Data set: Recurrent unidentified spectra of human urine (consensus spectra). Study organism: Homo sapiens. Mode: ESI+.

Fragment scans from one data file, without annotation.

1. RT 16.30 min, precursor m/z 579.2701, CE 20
58.9970,5; 112.9643,6; 157.1035,6; 172.1500,5; 230.1998,5; 248.8167,6; 274.2442,5; 330.9762,6; 340.8553,6; 350.1753,31; 351.3003,6; 389.2112,8; 433.7618,6; 434.8810,6; 459.3380,7; 474.2643,15; 491.2906,22; 520.0925,6; 535.2795,16; 568.4069,6; 579.2709,100

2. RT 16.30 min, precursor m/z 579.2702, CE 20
71.9662,6; 196.1084,6; 202.0049,5; 206.8261,6; 264.8329,6; 265.1224,7; 267.9162,7; 283.1330,7; 350.1749,35; 365.2869,5; 389.2142,7; 437.2672,6; 446.7155,6; 471.0898,7; 474.2662,14; 491.2924,28; 495.2243,6; 535.2805,24; 544.1845,6; 545.1721,6; 548.3682,6; 579.2700,100

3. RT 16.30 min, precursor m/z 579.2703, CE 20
57.9379,3; 67.9153,3; 79.9207,3; 124.0912,2; 140.0415,3; 178.2295,10; 248.8237,3; 265.1214,4; 283.1323,7; 309.7847,3; 333.1491,4; 350.1748,35; 351.1578,4; 389.2123,7; 407.2214,4; 437.1716,4; 473.2799,3; 474.2629,13; 491.2907,25; 535.2805,25; 561.2637,4; 579.2704,100

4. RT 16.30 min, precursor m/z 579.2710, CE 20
121.9569,4; 228.0583,4; 264.3078,4; 265.1231,6; 283.0953,7; 283.1349,4; 308.8211,4; 308.8421,4; 333.1507,5; 350.1756,37; 368.1865,6; 389.2119,7; 406.7300,4; 407.2236,6; 444.1925,9; 446.7518,5; 455.1828,4; 473.2829,4; 474.2654,19; 491.2915,31; 535.2803,34; 579.2712,100

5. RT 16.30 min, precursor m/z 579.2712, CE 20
94.9035,3; 102.9796,3; 126.0181,3; 214.2162,3; 265.1232,4; 274.8906,3; 283.1339,9; 333.1480,5; 349.0185,3; 350.1754,37; 364.6745,3; 368.1869,6; 389.2123,5; 391.3288,3; 407.2233,5; 437.1723,5; 474.2643,9; 489.9149,3; 491.2909,31; 522.2387,3; 535.2808,28; 579.2714,100

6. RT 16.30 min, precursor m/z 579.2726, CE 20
91.9018,3; 129.1390,3; 133.8331,3; 265.1228,3; 283.1331,7; 339.0103,3; 350.1758,30; 351.1599,4; 359.3206,3; 368.1857,5; 388.1327,3; 389.2132,7; 407.2239,4; 437.1720,4; 473.2794,3; 474.2636,12; 491.2914,29; 491.6616,3; 523.7181,3; 535.2813,29; 577.1451,3; 579.2714,100

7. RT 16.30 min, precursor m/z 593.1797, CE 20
178.0320,100; 276.7061,3; 417.1470,15; 472.1077,6; 532.1266,54; 532.1730,3; 593.1786,27

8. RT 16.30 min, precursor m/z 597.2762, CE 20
178.2250,9; 283.0957,100; 284.0938,5; 301.1068,17; 597.2744,60

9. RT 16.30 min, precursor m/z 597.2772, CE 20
60.9254,5; 96.9074,5; 97.8989,3; 104.0953,5; 208.1476,6; 246.7993,3; 282.0982,6; 296.8218,6; 352.0753,6; 373.3076,5; 497.8141,5; 564.8433,5; 564.9001,5; 597.2734,100

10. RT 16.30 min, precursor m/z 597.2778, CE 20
56.9643,2; 95.0395,4; 96.0593,3; 100.0288,4; 120.0935,3; 140.1407,3; 199.7708,3; 231.1254,2; 255.2415,3; 283.0956,16; 285.1886,4; 300.6725,3; 308.1853,3; 339.3897,4; 364.7025,4; 479.6847,3; 490.6893,3; 565.9491,3; 597.2739,100

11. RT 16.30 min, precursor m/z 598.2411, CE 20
178.2255,10; 283.0960,21; 284.0931,100; 302.1038,27; 400.2811,3; 426.1928,3; 510.2611,13; 554.2521,5; 582.8053,3

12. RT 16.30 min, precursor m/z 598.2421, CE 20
178.2268,5; 206.8392,3; 242.1274,3; 271.9146,3; 283.0966,15; 284.0936,100; 301.1046,5; 302.1042,28; 303.1367,3; 365.0923,3; 482.6862,3; 493.2336,3; 510.2623,12; 518.9729,3; 554.2501,4; 598.2440,4

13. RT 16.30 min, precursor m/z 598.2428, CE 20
283.0955,17; 284.0934,100; 302.1043,26; 510.2632,10; 554.2507,4

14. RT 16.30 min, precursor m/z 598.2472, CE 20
120.9745,3; 283.0948,15; 284.0930,100; 302.1041,26; 341.8160,3; 426.1927,4; 510.2613,11

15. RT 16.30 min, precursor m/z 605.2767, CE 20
51.0696,2; 53.0044,1; 57.9077,2; 64.0680,1; 71.9427,1; 111.0707,1; 168.0000,1; 210.9038,2; 227.1770,2; 237.8140,1; 247.9222,2; 291.2042,2; 300.0444,1; 323.1504,2; 347.4133,2; 429.1457,7; 454.0735,2; 499.9104,2; 605.2764,100

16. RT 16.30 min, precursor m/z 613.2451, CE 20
68.8983,1; 90.0567,2; 100.9514,2; 151.1004,2; 178.2190,3; 208.2114,2; 229.8906,2; 232.9092,2; 265.0773,2; 294.0315,2; 313.7015,2; 347.2032,3; 353.2917,1; 410.8759,3; 461.6841,3; 560.1301,2; 569.6838,2; 613.2440,100

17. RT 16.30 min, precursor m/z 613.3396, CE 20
105.1312,2; 116.8946,2; 142.0308,2; 145.9819,2; 176.8195,1; 193.1263,2; 203.9338,2; 219.0715,2; 219.9591,2; 250.9579,2; 350.7613,2; 356.0707,2; 429.8821,2; 435.0220,2; 452.1423,2; 516.1429,2; 555.3051,2; 601.9579,2; 613.3409,100

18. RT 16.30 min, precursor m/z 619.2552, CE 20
92.0797,3; 123.8540,7; 145.0949,3; 185.8819,6; 207.1943,4; 213.9295,6; 234.7541,6; 240.8015,5; 287.9387,6; 348.6821,6; 358.8798,4; 391.1248,7; 420.1528,7; 501.8751,6; 508.6131,6; 542.4725,7; 619.2557,100

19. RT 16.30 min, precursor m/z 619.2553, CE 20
62.9503,3; 79.8916,3; 93.9203,3; 103.0390,4; 139.0779,3; 147.9033,3; 172.2152,2; 174.9777,3; 218.8529,3; 248.2269,3; 253.2473,3; 266.7132,3; 374.9974,3; 429.1495,3; 432.4038,3; 435.1964,3; 500.1135,3; 522.1616,3; 560.9393,3; 562.3611,3; 605.9595,3; 619.2551,100

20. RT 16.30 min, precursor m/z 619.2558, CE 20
103.0389,5; 144.8692,4; 146.9212,2; 258.0579,2; 352.6771,3; 414.9706,3; 548.5068,4; 619.2556,100

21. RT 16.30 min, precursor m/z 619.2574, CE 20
65.0706,5; 67.0768,3; 84.0725,5; 84.9027,5; 97.0785,5; 106.9441,5; 136.0856,4; 140.8341,5; 209.0765,4; 242.1190,5; 269.2617,6; 299.7653,6; 355.8978,6; 400.9170,5; 445.3589,6; 509.3290,5; 567.2314,6; 619.2559,100

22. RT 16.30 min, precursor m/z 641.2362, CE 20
103.8595,3; 123.0918,6; 137.8745,3; 169.1764,6; 184.1302,5; 204.2522,6; 265.0722,5; 281.2641,6; 322.2003,6; 345.0380,6; 484.3152,4; 491.8421,6; 497.4071,5; 516.3173,5; 538.7826,6; 545.4365,6; 568.3002,6; 616.8482,6; 641.2369,100

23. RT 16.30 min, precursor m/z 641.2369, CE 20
52.9256,2; 79.9686,2; 98.1038,2; 100.0426,2; 125.9499,1; 145.1122,1; 173.9308,1; 178.2273,3; 221.8333,2; 258.7431,2; 278.8205,2; 362.1124,2; 373.1769,1; 479.4099,2; 599.6334,2; 641.2371,100

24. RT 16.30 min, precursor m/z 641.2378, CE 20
58.9150,2; 63.0584,1; 86.9950,2; 113.9809,2; 120.0252,2; 173.8200,2; 227.9431,2; 302.7216,2; 367.8944,2; 403.7971,2; 426.1479,2; 485.4005,2; 499.3913,2; 507.0922,2; 509.0277,1; 641.2369,100

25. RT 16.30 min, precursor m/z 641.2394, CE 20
65.0685,5; 70.9123,6; 91.0449,4; 92.0783,6; 139.9116,6; 167.7927,4; 178.2258,10; 194.1163,6; 200.1438,6; 213.8614,7; 252.1668,4; 275.2141,6; 448.2293,7; 481.8230,7; 641.2379,100

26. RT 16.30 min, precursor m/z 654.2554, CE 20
182.1178,22; 478.2229,100; 654.2559,32

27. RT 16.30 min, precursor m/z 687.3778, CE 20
102.0042,6; 119.0903,6; 150.1328,5; 180.0477,5; 188.8159,6; 195.8725,4; 199.0218,7; 209.0865,6; 241.1567,5; 248.9378,6; 312.3189,6; 361.8896,5; 687.3776,100

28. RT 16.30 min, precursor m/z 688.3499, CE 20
114.0665,100

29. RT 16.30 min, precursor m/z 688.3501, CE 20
114.0664,100

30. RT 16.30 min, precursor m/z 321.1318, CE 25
65.0408,6; 81.0700,6; 160.1460,3; 215.1912,6; 225.2428,4; 233.0701,14; 256.8450,7; 256.9088,12; 257.8431,7; 274.8562,6; 277.0963,19; 285.1504,6; 321.1325,100

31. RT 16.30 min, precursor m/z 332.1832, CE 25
85.0269,5; 107.0091,48; 151.1107,5; 162.9905,5; 219.9814,6; 221.9966,13; 240.9113,4; 243.1122,4; 248.9000,19; 262.9270,5; 265.9871,5; 266.9107,11; 268.8728,4; 273.1094,100; 274.1125,7; 275.1487,5; 285.8530,5; 286.8826,5; 308.8693,12; 308.8995,14; 309.0638,5; 309.0997,6

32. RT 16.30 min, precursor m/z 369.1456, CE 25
193.0855,7; 193.1201,27; 199.0214,6; 199.9585,3; 217.0323,7; 232.9285,9; 265.1225,91; 266.1064,7; 283.1331,100; 284.0931,14; 284.1171,5; 301.1432,11; 302.1026,3; 306.1480,3

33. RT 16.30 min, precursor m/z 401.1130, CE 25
78.0976,5; 116.1098,6; 121.0111,3; 206.9802,6; 207.1375,8; 225.0802,17; 225.1099,18; 243.0905,100; 261.1010,29; 261.1992,7; 266.8985,6; 275.1365,8; 285.0824,5; 285.1008,18; 313.0951,10; 327.0732,6; 341.0900,9; 368.0609,6

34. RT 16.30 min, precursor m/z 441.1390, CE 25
151.0750,100; 152.0784,5; 187.1114,9; 246.1483,5; 264.1590,9; 265.0423,4; 265.1053,6; 265.1414,3

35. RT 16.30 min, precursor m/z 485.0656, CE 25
194.0969,39; 237.1030,22; 267.0911,6; 309.0331,11; 309.1018,16; 309.1671,9; 327.0432,100; 327.1118,11; 337.0271,8; 351.0436,45; 351.1120,9; 355.0383,8; 363.0433,15; 365.0912,8; 369.0540,87; 379.0392,6; 381.0548,14; 409.0482,10; 421.0502,6; 425.0847,11; 427.0603,8; 485.0650,21

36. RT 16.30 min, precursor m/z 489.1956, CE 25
213.1241,4; 313.1628,100; 489.1958,27

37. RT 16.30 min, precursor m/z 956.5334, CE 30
70.0598,17; 72.0755,10; 86.0911,8; 112.0817,7; 175.1141,47; 183.1445,6; 214.0777,7; 232.0883,18; 259.1357,14; 276.1625,8; 285.1515,8; 303.1622,9; 313.1466,23; 331.1573,19; 469.2738,7; 486.3004,8; 526.2953,8; 543.3222,14; 677.3996,78; 677.9010,59; 678.4024,17; 956.5335,100

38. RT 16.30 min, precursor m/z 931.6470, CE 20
59.9588,4; 60.9717,6; 86.0600,21; 126.8368,7; 128.9153,6; 131.1237,6; 189.0872,100; 232.1200,5; 241.7853,6; 284.7737,6; 293.1465,8; 315.1299,11; 374.1171,7; 401.8620,6; 437.4681,5; 457.7057,7; 486.1415,7; 499.6880,7; 552.5092,5; 574.1438,6; 623.4582,5; 649.7194,7

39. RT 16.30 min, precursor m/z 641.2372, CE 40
81.8679,2; 195.0605,2; 239.0857,4; 257.8220,2; 275.0478,9; 279.0812,3; 287.1460,2; 306.7105,2; 314.2522,2; 319.0743,8; 323.1075,7; 363.1007,4; 367.1336,6; 407.1254,2; 411.1602,5; 431.2622,2; 439.7262,2; 543.2393,4; 554.4929,2; 570.7481,2; 575.5640,2; 641.2362,100

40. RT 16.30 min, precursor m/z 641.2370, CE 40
80.9478,3; 239.0861,3; 247.1846,3; 275.0476,9; 279.0813,4; 283.1115,3; 287.1453,4; 288.7430,3; 298.8510,2; 319.0739,9; 323.1074,6; 363.1000,9; 367.1340,10; 402.3187,2; 411.1588,4; 456.3094,2; 496.1227,2; 539.1998,3; 543.2407,3; 598.1960,3; 634.6492,2; 641.2362,100

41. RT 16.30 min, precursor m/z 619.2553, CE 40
103.0390,4; 109.0700,3; 114.8479,3; 125.8743,3; 131.0377,3; 147.0484,3; 185.1976,3; 215.9181,3; 237.8672,3; 293.1499,3; 305.0763,4; 322.9409,3; 332.0895,3; 420.2201,3; 468.2621,4; 505.9209,3; 561.2491,93; 563.3151,3; 619.2544,100

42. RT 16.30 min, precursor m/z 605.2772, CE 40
60.8914,1; 66.9981,1; 84.0806,3; 103.0389,1; 159.8886,2; 178.2261,3; 195.0597,2; 239.0863,3; 268.9157,2; 272.2612,2; 283.1117,2; 309.1288,2; 384.1262,2; 398.3940,2; 423.4023,2; 580.6874,2; 605.2764,100

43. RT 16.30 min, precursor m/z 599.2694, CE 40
163.0279,11; 180.1016,6; 189.0435,27; 203.0590,6; 207.0545,34; 233.0701,79; 247.0852,11; 251.0804,25; 259.0860,15; 277.0965,65; 291.1119,10; 303.1125,14; 321.1226,16; 347.1386,12; 365.1494,10; 379.1658,5; 409.1755,7; 453.2013,9; 467.2180,7; 497.2297,18; 541.2599,15; 599.2629,100

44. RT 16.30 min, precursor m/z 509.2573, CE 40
58.0313,1; 72.9244,1; 83.0068,1; 111.9121,1; 183.9323,1; 190.9778,1; 216.0305,1; 244.2171,1; 274.9074,1; 340.9388,1; 425.3098,1; 463.2510,5; 467.2690,1; 474.3392,2; 509.2566,100

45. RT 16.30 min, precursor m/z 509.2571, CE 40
213.2297,1; 224.0512,2; 301.8027,2; 423.4569,1; 439.7451,2; 463.2515,3; 509.2565,100

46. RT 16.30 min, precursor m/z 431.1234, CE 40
98.9842,14; 209.0859,8; 214.9865,9; 227.0585,8; 227.0960,82; 245.1063,100; 255.0898,7; 268.1219,9; 269.1066,66; 273.1010,7; 281.1062,47; 283.1219,8; 287.1171,22; 297.1013,74; 299.1171,11; 315.1115,16; 321.1009,9; 325.0963,18; 343.1080,9; 349.0974,9; 385.1173,10; 403.1276,22

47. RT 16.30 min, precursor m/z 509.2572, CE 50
50.9146,5; 126.0068,5; 187.1492,5; 259.3029,5; 270.0778,3; 288.6938,5; 325.7213,5; 333.1077,5; 340.1673,5; 346.7558,6; 398.2440,5; 408.8739,3; 443.4500,5; 463.2509,21; 503.1270,5; 505.1841,4; 509.2570,100

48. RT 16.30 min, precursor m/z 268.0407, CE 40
56.9648,8; 84.9597,6; 100.0754,3; 136.0619,4; 137.0345,4; 138.8361,3; 142.0172,3; 158.9878,4; 180.0141,4; 188.8958,6; 189.0433,6; 198.0241,100; 209.0486,9; 210.0737,3; 216.8909,19; 223.0191,19; 226.0184,7; 227.0591,19; 234.9008,3; 240.0456,7; 245.0685,5; 252.9102,7

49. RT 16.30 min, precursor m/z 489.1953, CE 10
75.9871,2; 131.0796,2; 168.1536,2; 194.7928,1; 271.1722,2; 279.8289,1; 303.2564,2; 313.1631,10; 404.9174,2; 459.9020,1; 471.1727,3; 489.1951,100

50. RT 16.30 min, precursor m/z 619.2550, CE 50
195.0598,5; 209.0765,3; 239.0868,8; 279.0819,3; 283.1126,5; 561.2492,100; 575.2639,3; 619.2528,9

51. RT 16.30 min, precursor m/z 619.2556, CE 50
195.0601,4; 239.0866,8; 265.1018,3; 283.1124,3; 287.1463,4; 561.2492,100; 575.2643,4; 619.2540,11

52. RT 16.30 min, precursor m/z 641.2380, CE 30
56.9303,2; 59.0461,2; 66.0766,3; 80.1147,4; 96.1279,3; 99.0753,4; 144.1659,2; 152.9629,4; 191.9039,3; 264.8931,3; 298.9040,3; 345.1995,4; 396.1557,4; 404.3962,2; 451.4749,4; 553.4885,3; 574.9828,3; 589.9712,4; 641.2358,100

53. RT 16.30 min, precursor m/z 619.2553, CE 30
77.8756,1; 85.9483,1; 103.0393,5; 182.8515,1; 206.8976,1; 233.0595,1; 265.1239,1; 373.2765,1; 387.2315,1; 387.2616,1; 392.7152,1; 406.8036,1; 472.2067,1; 475.8801,1; 522.3591,1; 548.1940,1; 549.4517,1; 558.6649,1; 561.2489,8; 575.3812,1; 603.1650,1; 619.2545,100

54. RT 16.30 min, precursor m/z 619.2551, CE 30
103.0388,6; 116.0706,3; 137.9165,2; 175.1606,2; 218.8871,3; 219.8188,3; 236.2402,2; 277.0880,2; 305.0763,4; 350.4062,3; 385.9717,3; 388.1617,3; 409.7747,2; 456.2265,2; 492.2354,2; 512.8858,2; 561.2502,5; 561.5911,2; 619.2546,100

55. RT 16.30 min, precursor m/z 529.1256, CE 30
178.2286,8; 194.0969,15; 237.1019,5; 266.7681,5; 271.2069,5; 293.0608,25; 296.0358,6; 311.0710,100; 329.0816,37; 330.0425,14; 335.0703,7; 353.0814,21; 365.0819,24; 367.0971,9; 372.0515,6; 381.0763,19; 409.0725,10; 443.1138,6; 449.2285,5; 469.0939,17; 487.1031,22; 488.0636,9

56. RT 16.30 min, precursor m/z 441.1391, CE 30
151.0750,100; 152.0784,5; 187.1115,17; 246.1486,5; 264.1591,5; 265.0422,5; 265.1051,4

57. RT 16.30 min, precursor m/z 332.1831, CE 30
84.9582,16; 85.0269,21; 101.0583,20; 107.0089,100; 111.0427,20; 140.1422,17; 162.9905,24; 219.9811,20; 220.9049,25; 221.9966,41; 223.0271,18; 238.9160,19; 240.9112,16; 243.1121,29; 244.1152,16; 248.8999,42; 266.9105,27; 273.1093,78; 285.8531,24; 308.8992,34; 309.1010,15; 309.1374,15

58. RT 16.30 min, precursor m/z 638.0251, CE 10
86.0950,1; 145.0595,1; 232.0918,3; 303.1653,1; 313.1498,5; 331.1604,7; 385.7288,3; 442.2707,2; 444.2445,4; 465.7346,1; 486.3030,7; 487.3061,2; 515.2693,3; 515.7710,1; 543.3243,6; 544.3279,1; 571.8113,3; 572.3127,1; 632.0220,1; 632.3528,1; 632.6860,2; 638.0248,100

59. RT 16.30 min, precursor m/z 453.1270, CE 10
277.0945,14; 453.1267,100

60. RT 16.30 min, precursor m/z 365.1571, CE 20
189.0547,2; 189.0902,2; 197.0631,2; 281.0952,1; 286.1111,1; 299.1059,2; 365.1575,100

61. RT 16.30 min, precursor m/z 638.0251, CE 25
60.0432,31; 72.0796,77; 86.0952,67; 117.0647,23; 141.1011,18; 145.0597,50; 159.1117,42; 185.1638,14; 187.1067,19; 204.0969,15; 214.0813,72; 228.1333,10; 232.0919,98; 285.1549,56; 303.1655,37; 313.1499,100; 314.1533,14; 331.1605,53; 416.2496,13; 444.2446,10; 486.3031,17; 543.3246,22

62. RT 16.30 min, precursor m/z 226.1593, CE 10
161.9695,1; 180.1748,1; 184.9861,1; 185.0317,1; 198.0198,1; 202.0387,1; 203.0429,1; 208.1699,1; 226.1592,100

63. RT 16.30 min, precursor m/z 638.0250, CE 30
60.0433,43; 70.0641,13; 72.0797,100; 86.0954,73; 117.0648,29; 141.1012,24; 145.0598,53; 159.1118,52; 175.1180,26; 185.1639,16; 186.0864,11; 187.1068,17; 204.0970,16; 214.0814,86; 226.1178,11; 232.0920,92; 285.1550,51; 303.1656,26; 313.1499,68; 331.1605,28; 486.3032,14; 543.3246,16
